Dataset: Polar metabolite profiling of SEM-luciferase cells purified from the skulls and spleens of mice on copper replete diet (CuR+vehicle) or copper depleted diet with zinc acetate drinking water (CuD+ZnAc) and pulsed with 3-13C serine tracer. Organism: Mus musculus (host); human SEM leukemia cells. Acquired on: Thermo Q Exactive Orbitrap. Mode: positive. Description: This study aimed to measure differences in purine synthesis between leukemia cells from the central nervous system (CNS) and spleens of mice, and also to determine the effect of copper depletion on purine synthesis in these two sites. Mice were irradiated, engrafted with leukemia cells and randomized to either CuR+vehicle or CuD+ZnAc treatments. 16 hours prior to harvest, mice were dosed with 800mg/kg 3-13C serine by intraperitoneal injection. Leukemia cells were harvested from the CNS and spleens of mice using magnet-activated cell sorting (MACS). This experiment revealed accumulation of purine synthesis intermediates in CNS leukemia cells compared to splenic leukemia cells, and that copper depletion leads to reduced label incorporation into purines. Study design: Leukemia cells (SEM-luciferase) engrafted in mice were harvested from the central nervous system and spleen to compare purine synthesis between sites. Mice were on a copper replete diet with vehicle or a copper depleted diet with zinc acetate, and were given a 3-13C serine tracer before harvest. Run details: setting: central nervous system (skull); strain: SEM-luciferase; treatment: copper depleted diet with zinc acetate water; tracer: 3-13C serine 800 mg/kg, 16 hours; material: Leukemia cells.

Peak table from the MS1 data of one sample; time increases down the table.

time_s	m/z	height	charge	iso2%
603	347.056	1.4e5	-	-
603	85.076	8.2e4	-	-
603	249.102	6.3e4	-	-
605	436.317	1.2e5	-	-
605	228.119	1.1e5	-	-
605	264.083	1.1e5	-	-
605	164.929	8.9e4	-	-
605	512.383	8.9e4	-	-
605	328.991	8.8e4	-	-
606	223.072	4.1e5	-	-
606	227.052	2.4e5	-	-
606	442.093	9.4e4	-	-
606	118.090	9.4e4	-	-
606	383.111	8.9e4	-	-
606	172.188	8.3e4	-	-
606	106.049	7.1e4	-	-
607	189.195	1.2e5	-	-
609	346.025	4.8e5	-	-
609	469.021	2.9e5	-	-
609	363.016	1.6e5	-	-
609	370.149	1.3e5	-	-
609	163.111	9.5e4	-	-
609	89.107	8.4e4	-	-
609	463.046	8.1e4	-	-
610	112.050	5.2e5	-	-
610	370.115	4.2e5	-	-
610	393.083	3.2e5	-	-
610	386.074	2.0e5	-	-
610	588.053	2.0e5	-	-
610	504.935	1.3e5	-	-
610	711.988	1.2e5	-	-
610	322.099	1.2e5	-	-
610	424.342	1.2e5	-	-
610	277.190	8.9e4	-	-
610	308.058	8.4e4	-	-
610	130.086	8.0e4	-	-
612	277.046	1.1e5	-	-
612	631.116	8.7e4	-	-
613	185.183	1.0e5	-	-
614	545.958	8.4e4	-	-
615	286.239	5.3e5	1	-
615	192.138	8.1e4	-	-
616	259.037	1.2e5	-	-
616	316.070	9.8e4	-	-
616	102.091	9.7e4	-	-
617	313.055	1.1e5	-	-
617	118.090	1.0e5	-	-
617	118.081	8.1e4	-	-
619	124.040	1.3e5	-	-
619	273.030	1.3e5	-	-
619	304.055	1.1e5	-	-
619	324.115	7.7e4	-	-
620	210.059	4.2e5	-	-
620	378.084	2.3e5	-	-
620	301.041	1.9e5	-	-
620	340.072	1.9e5	-	-
620	355.011	1.4e5	-	-
620	477.056	1.2e5	-	-
620	411.091	1.1e5	-	-
620	162.008	1.1e5	-	-
620	228.119	1.0e5	-	-
620	208.059	9.9e4	-	-
620	390.045	9.4e4	-	-
620	219.054	9.3e4	-	-
620	349.071	9.1e4	-	-
620	736.510	8.7e4	-	-
620	274.967	7.9e4	-	-
620	207.122	7.9e4	-	-
620	284.187	7.7e4	-	-
620	438.070	6.7e4	-	-
621	393.990	1.3e5	-	-
621	433.070	1.1e5	-	-
621	160.096	1.1e5	-	-
621	232.038	9.1e4	-	-
621	124.112	8.6e4	-	-
621	143.081	8.1e4	-	-
621	258.162	7.8e4	-	-
622	181.008	6.2e5	-	-
622	305.039	1.8e5	-	-
622	449.312	1.7e5	-	-
622	268.959	1.5e5	-	-
622	282.123	1.1e5	-	-
622	383.099	1.0e5	-	-
622	170.080	1.0e5	-	-
622	224.089	9.2e4	-	-
622	244.148	8.9e4	-	-
622	299.150	8.3e4	-	-
622	787.573	7.2e4	-	-
623	333.031	3.3e5	-	-
623	200.040	2.6e5	-	-
623	403.063	1.9e5	-	-
623	482.968	1.7e5	-	-
623	287.030	1.5e5	-	-
623	459.049	1.4e5	-	-
623	298.006	1.2e5	-	-
623	210.111	1.1e5	-	-
623	172.096	9.3e4	-	-
623	142.141	8.6e4	-	-
623	260.178	8.5e4	-	-
624	241.062	1.9e5	-	-
624	226.053	1.5e5	-	-
624	258.053	1.2e5	-	-
624	365.088	1.1e5	-	-
624	313.040	1.1e5	-	-
624	370.313	1.0e5	-	-
624	238.085	9.3e4	-	-
624	193.001	8.7e4	-	-
626	165.050	3.8e5	-	-
626	335.045	1.3e5	-	-
626	118.090	1.1e5	-	-
626	327.018	9.4e4	-	-
626	348.040	9.1e4	-	-
626	357.198	6.6e4	-	-
627	303.071	1.5e5	-	-
627	246.979	1.4e5	-	-
627	419.091	9.5e4	-	-
627	345.065	9.0e4	-	-
628	191.163	1.0e5	-	-
628	283.181	8.7e4	-	-
629	589.010	6.2e5	1	-
629	365.064	3.5e5	-	-
629	363.075	3.5e5	-	-
629	567.028	1.8e5	-	-
629	164.127	1.7e5	-	-
629	610.993	1.3e5	-	-
629	432.255	1.2e5	-	-
629	489.056	1.1e5	-	-
629	214.142	9.9e4	-	-
629	356.152	8.6e4	-	-
630	191.065	2.0e5	-	-
630	119.085	1.7e5	-	-
630	406.992	1.2e5	-	-
630	381.084	1.0e5	-	-
630	184.132	8.5e4	-	-
630	118.081	7.3e4	-	-
633	291.120	4.8e5	-	-
633	381.063	1.8e5	-	-
633	725.892	1.4e5	-	-
633	261.053	1.3e5	-	-
633	424.342	1.1e5	-	-
633	200.091	7.3e4	-	-
634	97.028	1.1e5	-	-
634	166.097	9.6e4	-	-
634	260.178	8.8e4	-	-
634	234.144	8.3e4	-	-
634	186.112	7.2e4	-	-
635	405.991	3.8e5	-	-
635	670.956	1.2e5	-	-
635	649.897	1.2e5	-	-
635	227.172	7.2e4	-	-
636	589.978	7.5e5	1	-
636	382.059	5.7e5	1	-
636	546.965	4.3e5	1	-
636	426.966	4.3e5	-	-
636	262.043	3.8e5	-	-
636	152.056	3.3e5	-	-
636	386.028	2.2e5	-	-
636	553.919	1.9e5	-	-
636	759.945	1.9e5	-	-
636	614.450	1.3e5	-	-
636	567.894	1.1e5	-	-
636	432.255	1.0e5	-	-
636	382.324	9.9e4	-	-
636	172.188	8.7e4	-	-
636	148.096	8.3e4	-	-
636	658.476	8.3e4	-	-
636	178.158	8.2e4	-	-
636	477.339	7.2e4	-	-
636	150.054	7.1e4	-	-
637	366.281	1.0e5	-	-
637	153.065	7.5e4	-	-
637	132.076	7.2e4	-	-
638	391.025	7.4e5	1	-
638	467.976	3.2e5	1	-
638	746.066	1.3e5	-	-
638	194.084	1.1e5	-	-
638	210.183	9.0e4	-	-
638	261.061	6.7e4	-	-
639	325.029	1.2e5	-	-
639	591.978	1.1e5	-	-
639	216.084	9.6e4	-	-
639	747.875	9.5e4	-	-
641	134.044	3.3e5	-	-
641	395.978	8.6e4	-	-
641	533.942	8.5e4	-	-
642	370.033	1.3e5	-	-
642	162.112	8.0e4	-	-
643	177.050	3.6e5	-	-
643	303.036	9.9e4	-	-
643	284.187	8.4e4	-	-
643	209.002	7.5e4	-	-
643	159.039	6.9e4	-	-
644	199.032	3.5e5	-	-
644	185.164	8.4e4	-	-
644	191.142	7.4e4	-	-
645	463.045	1.1e5	-	-
645	214.142	8.4e4	-	-
645	136.075	8.2e4	-	-
646	315.068	7.3e5	-	-
646	349.058	4.7e5	-	-
